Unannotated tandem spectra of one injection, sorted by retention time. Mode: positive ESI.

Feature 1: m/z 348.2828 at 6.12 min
strong (>30%): 348.287
medium (5-30%): 273.054 292.945 315.121
weak (<5%): 117.032 127.146 143.834 153.045 168.942 186.097 248.145 265.075 307.256 311.917

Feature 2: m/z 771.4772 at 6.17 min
strong (>30%): 771.484
medium (5-30%): 158.961 226.946 265.960 274.140 304.920 349.293 371.161 451.179 587.529 682.239 720.299 766.589 767.537

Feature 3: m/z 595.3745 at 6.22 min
strong (>30%): 595.377
medium (5-30%): 145.100 273.133 293.153 339.178 451.145 509.273 517.100 521.190 523.251 525.224 592.177 593.181

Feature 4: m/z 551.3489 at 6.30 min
strong (>30%): 551.355
medium (5-30%): 128.041 128.952 141.050 142.059 200.106 243.120 244.136 269.138 285.943 288.923 445.229 526.993 527.992

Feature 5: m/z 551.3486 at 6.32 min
strong (>30%): 551.354
medium (5-30%): 186.086 477.757 549.358
weak (<5%): 105.069 200.111 229.926 234.929 247.111 370.931 481.257 494.166 518.495 539.002

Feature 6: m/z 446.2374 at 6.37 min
strong (>30%): 446.243
medium (5-30%): 145.069 159.114 371.954 443.291
weak (<5%): 259.944 276.243 288.922 311.011 313.173 321.141 399.102 427.313 443.073

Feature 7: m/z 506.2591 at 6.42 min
strong (>30%): 506.265
medium (5-30%): 504.286
weak (<5%): 166.106 174.059 243.123 292.962 421.225 421.703 435.157 456.887 474.749 482.834 500.205 504.402

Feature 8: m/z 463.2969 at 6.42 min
strong (>30%): 463.302
medium (5-30%): 128.038 156.070 208.989 215.098 219.088 226.953 316.185 359.211 377.170 379.167 382.196 460.809 461.408

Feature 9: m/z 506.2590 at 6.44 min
strong (>30%): 506.265
medium (5-30%): 504.287
weak (<5%): 210.118 232.134 264.204 269.866 289.119 311.193 320.033 443.178 448.962 456.461 468.329 491.351

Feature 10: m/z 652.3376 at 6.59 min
strong (>30%): 652.347
medium (5-30%): 334.141 377.187 560.304 625.335 649.448
weak (<5%): 196.130 216.104 243.949 297.123 365.183 378.194 450.257 491.294

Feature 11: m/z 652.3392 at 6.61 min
strong (>30%): 652.346
medium (5-30%): 377.186 560.309
weak (<5%): 196.137 266.110 334.143 422.238 449.256 450.254 455.195 490.265 491.275 625.339 649.449

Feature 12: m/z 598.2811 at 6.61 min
strong (>30%): 598.289
medium (5-30%): 240.091 241.104 244.131 246.139 266.119 267.079 297.257 308.919 321.177 412.905 415.238 568.567 595.379

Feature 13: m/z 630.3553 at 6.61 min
strong (>30%): 266.187
medium (5-30%): 125.108 267.189 268.184 365.189 424.893 478.271
weak (<5%): 238.188

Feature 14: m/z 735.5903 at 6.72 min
strong (>30%): 396.287
medium (5-30%): 362.302 363.304 397.290

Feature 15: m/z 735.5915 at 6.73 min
strong (>30%): 362.302 396.287
medium (5-30%): 363.308 397.291

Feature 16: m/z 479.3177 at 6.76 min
strong (>30%): 477.282 479.321
medium (5-30%): 158.961 168.997 202.228 232.122 265.960 303.677 386.919 395.243 435.855 446.831 476.144 477.774

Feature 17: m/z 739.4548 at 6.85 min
strong (>30%): 739.460
medium (5-30%): 134.995 226.944 234.108 321.234 345.256 376.270 449.211 533.287 596.794 612.357 622.832 660.253 700.929

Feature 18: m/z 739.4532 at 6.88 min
strong (>30%): 612.364 739.460
medium (5-30%): 181.095 226.951 288.157 613.367 614.370 626.378
weak (<5%): 357.101 472.912 515.318 686.274 705.298 736.370

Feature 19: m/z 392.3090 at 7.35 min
strong (>30%): 392.314
medium (5-30%): 192.134 221.176 222.182 236.162 238.177 250.177 276.197 278.202 374.302 375.303 390.284
weak (<5%): 164.110 220.168

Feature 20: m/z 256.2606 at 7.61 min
strong (>30%): 256.264
weak (<5%): 47.945 95.085 165.161 180.115 183.912 207.176 208.172 213.952 214.918 239.158 254.134 254.169 254.191

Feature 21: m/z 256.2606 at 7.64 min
strong (>30%): 256.263
weak (<5%): 102.092 111.083 116.108 123.077 123.112 147.116 154.989 173.094 184.004 187.067 194.959 201.174 207.179

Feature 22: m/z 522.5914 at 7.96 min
strong (>30%): 522.598
medium (5-30%): 133.085 171.029 173.086 177.115 184.891 275.097 340.895 355.111 370.881 414.257 480.488 498.493 520.583

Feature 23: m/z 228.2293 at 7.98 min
strong (>30%): 228.233
medium (5-30%): 113.963 143.935 145.928 186.960 206.968 210.219
weak (<5%): 111.113 117.994 128.948 149.066 156.978 158.961 187.953

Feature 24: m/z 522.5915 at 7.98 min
strong (>30%): 522.595
medium (5-30%): 111.052 158.964 203.042 221.118 325.198 388.985 450.815 452.389 457.977 476.283 489.478 500.989 519.384

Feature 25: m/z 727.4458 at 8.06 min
strong (>30%): 376.319
medium (5-30%): 100.958 197.983 262.928 309.994 321.344 331.183 376.374 377.321 388.828 494.568 527.886 641.350 725.415

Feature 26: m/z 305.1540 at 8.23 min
strong (>30%): 126.056 174.119 179.110 227.980 239.154 250.108 263.009 263.131 280.331 281.091 303.067 303.105 303.177 303.190

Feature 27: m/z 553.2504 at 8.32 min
strong (>30%): 551.357 553.256
medium (5-30%): 135.002 173.075 201.858 286.223 392.810 471.993 485.282 486.875 496.793 529.479 551.297 551.604

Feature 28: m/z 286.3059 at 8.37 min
strong (>30%): 133.083 198.906 220.932 240.236 243.884 267.280 268.302 284.296
medium (5-30%): 149.144 161.069 165.161 210.159 262.077 284.169

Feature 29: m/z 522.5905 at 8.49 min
strong (>30%): 522.596
medium (5-30%): 388.863
weak (<5%): 226.952 270.311 320.863 385.190 399.186 451.542 480.990 482.152 508.541 519.316 520.395 520.569

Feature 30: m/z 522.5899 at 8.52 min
strong (>30%): 128.954 158.976 177.998 184.988 199.093 226.954 236.953 268.304 270.321 508.164 517.344 519.307 520.346 520.561

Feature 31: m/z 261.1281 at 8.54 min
strong (>30%): 261.132
medium (5-30%): 100.934 101.006 224.141 259.086 259.149 259.279
weak (<5%): 127.888 259.114

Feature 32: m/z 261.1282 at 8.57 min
strong (>30%): 261.130
medium (5-30%): 190.961 218.998 232.143 259.078
weak (<5%): 63.045 101.124 130.082 259.119 259.283

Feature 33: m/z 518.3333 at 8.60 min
strong (>30%): 133.089 147.005 209.102 268.299 278.218 303.084 355.997 415.039 441.294 499.280 507.353 515.391 516.378 518.340

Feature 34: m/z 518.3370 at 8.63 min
strong (>30%): 177.113 226.954 227.199 243.941 322.247 351.199 357.237 404.840 428.733 472.996 475.180 515.359 515.431 516.361

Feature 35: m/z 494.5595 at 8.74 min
strong (>30%): 494.565
medium (5-30%): 221.177 226.954 283.264 288.930 310.158 359.037 362.938 377.905 382.834 433.254 491.256 492.294 492.553

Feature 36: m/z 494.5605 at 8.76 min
strong (>30%): 494.563
medium (5-30%): 210.121 226.951 288.918 424.897 491.796 492.289 492.554
weak (<5%): 205.964 309.188 322.941 344.251 357.150 378.845

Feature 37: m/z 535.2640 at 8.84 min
strong (>30%): 535.271
medium (5-30%): 129.989 221.141 265.967 419.181 435.253 447.219 467.227 469.014 469.307 499.542 507.270 520.499 532.390

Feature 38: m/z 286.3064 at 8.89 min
strong (>30%): 284.294 286.309
medium (5-30%): 160.129 220.930
weak (<5%): 111.119 130.128 227.199 240.940 243.110 248.242 251.208 273.034 283.237 284.048

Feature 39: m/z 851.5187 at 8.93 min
strong (>30%): 851.527
medium (5-30%): 620.424 648.438
weak (<5%): 244.126 335.209 341.973 386.245 405.310 409.193 459.349 535.873 543.627 599.149 809.193

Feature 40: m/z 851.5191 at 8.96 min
strong (>30%): 851.527
medium (5-30%): 405.306 648.432
weak (<5%): 226.950 266.087 272.942 289.938 293.225 514.925 564.367 620.442 650.947 723.481 760.215

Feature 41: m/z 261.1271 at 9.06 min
strong (>30%): 220.159 257.103 258.103 258.275 259.080 259.115 259.214 259.282
medium (5-30%): 129.987 183.068 218.936 237.189 243.203 251.198

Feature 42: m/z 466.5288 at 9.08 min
strong (>30%): 466.534
medium (5-30%): 188.142 226.949 242.283 265.970 304.204 330.015 351.665 360.816 430.921 463.269 463.301 463.782 464.281

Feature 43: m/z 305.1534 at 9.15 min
strong (>30%): 305.157
medium (5-30%): 132.986 167.008 185.164 212.856 216.903 241.268 249.177 267.212 303.070 303.110
weak (<5%): 276.042 286.223 303.188

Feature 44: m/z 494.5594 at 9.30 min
strong (>30%): 494.565
medium (5-30%): 226.946 281.014 288.923 301.091 405.850 463.276 491.366 492.320 492.552
weak (<5%): 135.115 427.823 457.278 471.949

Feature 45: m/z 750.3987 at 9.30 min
strong (>30%): 709.380 710.379 711.376
medium (5-30%): 159.962 201.126 288.926 399.058 657.825 672.464 683.435 712.372 713.381 748.016 748.854

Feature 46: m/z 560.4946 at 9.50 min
strong (>30%): 560.501
medium (5-30%): 226.947 382.979
weak (<5%): 179.145 192.085 302.142 357.899 455.285 491.201 501.421 516.308 538.493 543.994 558.322

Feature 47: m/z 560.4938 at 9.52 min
strong (>30%): 560.499
medium (5-30%): 198.964 275.899 349.950 491.815 522.546 528.303 529.823 558.296
weak (<5%): 310.920 336.789 434.888 536.247 558.447

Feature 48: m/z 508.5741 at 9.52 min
strong (>30%): 508.581
medium (5-30%): 200.108 226.951 240.924 256.301 265.023 266.155 270.316 433.113 437.948 438.244 445.166
weak (<5%): 284.330 391.166

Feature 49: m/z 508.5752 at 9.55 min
strong (>30%): 508.580
medium (5-30%): 226.956 245.119 270.307 272.850 284.342 287.156 304.003 336.796 361.107 368.439 384.214 450.502 467.266

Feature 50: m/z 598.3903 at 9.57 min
strong (>30%): 595.382 596.384 598.398
medium (5-30%): 226.948 309.192 320.186 362.922 430.821 461.771 507.276 537.801 587.912 595.283 595.922

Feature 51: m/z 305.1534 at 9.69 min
strong (>30%): 303.106
medium (5-30%): 131.085 141.072 144.997 150.134 157.062 216.897 243.017 282.216 302.083

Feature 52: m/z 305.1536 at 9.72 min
strong (>30%): 303.101 305.158
medium (5-30%): 303.141 303.183
weak (<5%): 148.910 158.961 162.907 226.857 238.136 238.911 249.061 288.199

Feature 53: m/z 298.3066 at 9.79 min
strong (>30%): 110.106 147.060 184.889 190.082 217.102 228.956 252.155 252.881 267.218 279.147 279.228 282.136 283.177 296.159

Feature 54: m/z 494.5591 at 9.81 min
strong (>30%): 494.565
medium (5-30%): 146.092 217.801 226.951 288.920 289.806 357.158 362.927 430.917 455.312 463.272 491.230 491.303 492.355

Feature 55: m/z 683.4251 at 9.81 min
strong (>30%): 683.432
medium (5-30%): 132.986 159.967 226.888 226.950 243.946 282.885 300.287 372.393 415.879 444.868 449.156 613.336 620.385

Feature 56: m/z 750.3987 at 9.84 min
strong (>30%): 709.378 710.383 711.375
medium (5-30%): 226.948 247.221 265.954 302.170 344.798 359.211 389.283 695.368 712.375 746.837 747.851

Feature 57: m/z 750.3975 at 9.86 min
strong (>30%): 709.380 710.380 711.376
medium (5-30%): 158.964 226.951 237.155 271.139 337.947 362.926 577.360 712.376 713.389 732.033 750.402

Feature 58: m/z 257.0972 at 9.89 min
strong (>30%): 257.101
medium (5-30%): 120.986 133.080 142.981 171.182 181.191 185.048 186.997 187.062 189.172 239.151 255.138 255.193

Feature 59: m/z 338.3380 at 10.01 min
strong (>30%): 338.341
medium (5-30%): 125.133 184.172 237.222 254.250 303.302 321.314 322.317
weak (<5%): 123.118 149.132 156.130 212.206 241.240 255.265

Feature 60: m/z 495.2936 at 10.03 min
strong (>30%): 495.299
medium (5-30%): 210.118 226.951 292.952 415.944 430.916 492.532 493.311
weak (<5%): 173.081 234.130 294.934 354.961 493.219 493.256

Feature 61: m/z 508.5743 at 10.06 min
strong (>30%): 508.581
weak (<5%): 210.115 226.950 256.303 270.314 301.174 307.895 308.880 371.180 374.881 442.876 487.243 505.267 505.346

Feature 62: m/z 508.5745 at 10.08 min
strong (>30%): 508.581
medium (5-30%): 256.264 346.781
weak (<5%): 99.935 172.855 256.299 271.326 304.985 372.961 386.026 401.934 429.290 437.252 445.351

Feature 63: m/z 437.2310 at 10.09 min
strong (>30%): 437.237
medium (5-30%): 121.065 301.167 320.870 321.865 346.793 369.001 395.247 434.275 435.213

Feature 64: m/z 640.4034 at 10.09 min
strong (>30%): 640.409
medium (5-30%): 112.082 129.994 199.099 200.058 229.102 272.813 273.129 302.090 362.928 504.241 543.362 563.877 638.384

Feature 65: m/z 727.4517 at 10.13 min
strong (>30%): 727.458
medium (5-30%): 158.964 200.948 226.947 239.167 249.925 252.878 273.169 320.858 362.947 555.346 566.916 716.479 725.516

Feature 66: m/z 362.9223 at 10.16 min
strong (>30%): 226.952
medium (5-30%): 158.964 160.983 162.012 170.903 215.118 293.217 297.981 325.201 333.385 360.321 361.137 361.229 361.327

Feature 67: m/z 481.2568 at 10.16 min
strong (>30%): 441.297 481.261
medium (5-30%): 133.089 218.865 242.279 256.299 265.968 297.153 303.794 315.071 433.784 478.200 478.779 479.193

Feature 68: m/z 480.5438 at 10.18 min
strong (>30%): 480.549
medium (5-30%): 133.082 256.296 314.965 319.879 321.162 352.344 394.242 418.839 435.224 441.298 461.351 478.256
weak (<5%): 252.873

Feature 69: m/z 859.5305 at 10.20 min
strong (>30%): 859.541
medium (5-30%): 226.951 249.155 412.767 424.286 430.907 442.294 455.315 508.572 522.600 591.854 663.457 855.551 857.579

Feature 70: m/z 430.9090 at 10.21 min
strong (>30%): 226.952
medium (5-30%): 158.966 173.078 259.108 320.864 362.923 397.767 415.254 428.244 428.287 428.732 429.180 429.321 429.377

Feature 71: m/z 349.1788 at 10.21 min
strong (>30%): 349.183
medium (5-30%): 119.084 264.842 346.156 347.125 347.230 347.267

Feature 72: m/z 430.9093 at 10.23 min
strong (>30%): 226.951
medium (5-30%): 158.964 178.115 219.148 227.953 415.254 427.403 428.282 428.733 429.181 429.245 429.277 429.315
weak (<5%): 188.098

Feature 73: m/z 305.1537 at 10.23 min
strong (>30%): 305.158
medium (5-30%): 158.961 187.116 239.188 300.891 303.106 303.138

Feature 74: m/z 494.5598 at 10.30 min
strong (>30%): 494.565
medium (5-30%): 226.952 362.922 427.282 491.315 492.294 492.512
weak (<5%): 115.081 207.066 288.919 427.013 437.223 451.369 463.270

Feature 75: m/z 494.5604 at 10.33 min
strong (>30%): 494.564
medium (5-30%): 226.951 294.936 427.283 492.298 492.503 492.538
weak (<5%): 147.078 158.963 210.115 362.930 463.271 472.390 487.072

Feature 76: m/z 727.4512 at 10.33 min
strong (>30%): 727.461
medium (5-30%): 158.975 175.137 198.215 226.950 258.173 320.865 364.230 456.863 527.831 554.362 669.072 687.468 725.476

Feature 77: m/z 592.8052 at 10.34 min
strong (>30%): 133.086 142.085 158.966 184.890 226.954 252.851 252.877 253.875 320.855 322.880 346.801 391.906 525.284 590.422

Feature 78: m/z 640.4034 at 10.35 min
strong (>30%): 158.964 226.951 640.410
medium (5-30%): 265.967 281.287 283.263 301.160 304.148 331.212 383.282 385.245 392.237 571.314 638.520

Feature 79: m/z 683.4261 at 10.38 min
strong (>30%): 683.431
medium (5-30%): 115.075 158.967 189.087 197.980 226.957 258.170 273.224 298.926 366.810 464.211 599.341 613.339 616.588

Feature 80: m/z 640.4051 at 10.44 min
strong (>30%): 226.949 301.177 637.462 638.488 640.409
medium (5-30%): 158.963 219.104 364.324 383.274 434.833 451.884 540.360 553.251 570.317

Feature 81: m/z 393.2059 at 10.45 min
strong (>30%): 393.209
medium (5-30%): 158.964 226.948
weak (<5%): 149.024 167.033 186.888 272.840 322.169 334.932 337.793 362.702 391.154 391.201 391.257

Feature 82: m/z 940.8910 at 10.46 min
strong (>30%): 226.953 522.596
medium (5-30%): 148.083 184.890 288.915 362.924 362.951 430.914 522.504 523.599 524.592 533.070 702.872 770.833

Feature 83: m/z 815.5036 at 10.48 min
strong (>30%): 815.509
medium (5-30%): 158.965 165.092 200.954 226.953 268.853 325.094 487.036 610.957 671.153 811.271 811.617 813.444 813.546

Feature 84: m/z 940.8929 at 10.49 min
strong (>30%): 522.595 523.596
medium (5-30%): 215.144 226.951 302.218 430.916 441.294 470.787 508.592 519.496 524.603 695.385 741.877 811.867

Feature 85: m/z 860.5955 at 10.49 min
strong (>30%): 441.296 442.303
medium (5-30%): 158.961 226.952 315.152 388.846 443.306
weak (<5%): 208.138 226.842 240.208 242.918 440.007 505.336 606.381

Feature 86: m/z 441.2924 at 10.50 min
strong (>30%): 441.299
weak (<5%): 158.965 226.947 281.137 303.170 315.156 337.153 371.170 405.136 435.236 438.240 438.507 439.230 439.507

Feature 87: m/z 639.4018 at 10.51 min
strong (>30%): 639.407
medium (5-30%): 172.087 283.264 284.262 295.204 301.167 341.119 432.045 433.912 569.304 570.310 636.404 636.891 637.378

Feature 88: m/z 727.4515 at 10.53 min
strong (>30%): 727.458
medium (5-30%): 226.948 252.874 275.145 317.077 339.327 377.765 562.866 592.819 657.332 685.432 686.469 725.137 725.394

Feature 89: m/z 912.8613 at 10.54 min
strong (>30%): 494.565 495.569
medium (5-30%): 158.961 209.049 226.953 294.937 362.928 430.922 444.867 496.571 498.741 498.892 522.600 641.097

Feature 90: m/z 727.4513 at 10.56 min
strong (>30%): 101.068 184.893 226.949 299.212 312.243 334.203 441.297 475.327 524.827 643.452 657.353 685.427 686.441 725.426

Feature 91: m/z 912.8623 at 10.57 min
strong (>30%): 494.564 495.566
medium (5-30%): 226.951 269.954 332.720 362.928 365.107 430.910 431.837 438.784 492.458 496.565 645.458 910.593

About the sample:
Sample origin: Cyanobacteria
Mass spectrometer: maXis
Preparation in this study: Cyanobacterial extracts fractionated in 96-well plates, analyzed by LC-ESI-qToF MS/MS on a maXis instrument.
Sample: method: LC-ESI-qToF MS/MS, maXis
Data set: Cyanobacteria
